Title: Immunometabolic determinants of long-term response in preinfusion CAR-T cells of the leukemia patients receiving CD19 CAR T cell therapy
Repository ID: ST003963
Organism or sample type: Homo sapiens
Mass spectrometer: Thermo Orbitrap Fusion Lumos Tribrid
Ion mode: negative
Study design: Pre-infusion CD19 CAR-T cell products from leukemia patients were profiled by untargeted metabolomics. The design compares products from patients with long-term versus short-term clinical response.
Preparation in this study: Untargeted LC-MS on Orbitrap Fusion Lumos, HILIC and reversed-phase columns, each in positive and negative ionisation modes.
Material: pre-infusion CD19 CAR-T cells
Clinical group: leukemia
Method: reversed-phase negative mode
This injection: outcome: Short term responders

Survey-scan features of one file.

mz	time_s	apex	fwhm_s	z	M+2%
409.030	637	5.4e4	66	-	-
543.028	637	6.4e4	60	-	-
563.035	637	5.7e4	7	-	-
292.986	637	5.6e4	44	-	-
242.988	638	6.2e4	30	-	-
313.837	638	5.1e4	37	-	-
202.106	639	2.6e5	4	-	-
675.047	639	8.2e4	12	-	-
369.194	639	6.3e4	20	-	-
569.024	641	2.3e5	17	-	-
537.018	641	2.3e5	38	-	-
533.006	641	2.1e5	37	-	-
565.012	641	2.0e5	13	-	-
473.283	641	1.8e5	2	-	-
523.003	641	1.8e5	21	-	-
597.019	641	1.8e5	24	-	-
490.996	641	1.6e5	48	-	-
466.997	641	1.6e5	21	-	-
434.990	641	1.4e5	46	-	-
543.010	641	1.2e5	5	-	-
611.035	641	1.0e5	14	-	-
514.997	641	9.3e4	8	-	-
289.011	641	9.3e4	39	-	-
402.984	641	9.3e4	47	-	-
577.012	641	9.2e4	5	-	-
609.019	641	8.7e4	15	-	-
325.185	641	8.6e4	10	-	-
567.009	641	8.5e4	21	-	-
501.019	641	8.2e4	12	-	-
577.033	641	8.2e4	16	-	-
615.046	641	8.2e4	16	-	-
581.026	641	8.0e4	8	-	-
559.003	641	7.7e4	33	-	-
390.983	641	7.6e4	9	-	-
591.029	641	7.1e4	21	-	-
599.015	641	7.0e4	20	-	-
253.011	641	6.2e4	54	-	-
549.038	641	6.2e4	47	-	-
343.020	641	5.8e4	16	-	-
533.025	641	5.8e4	4	-	-
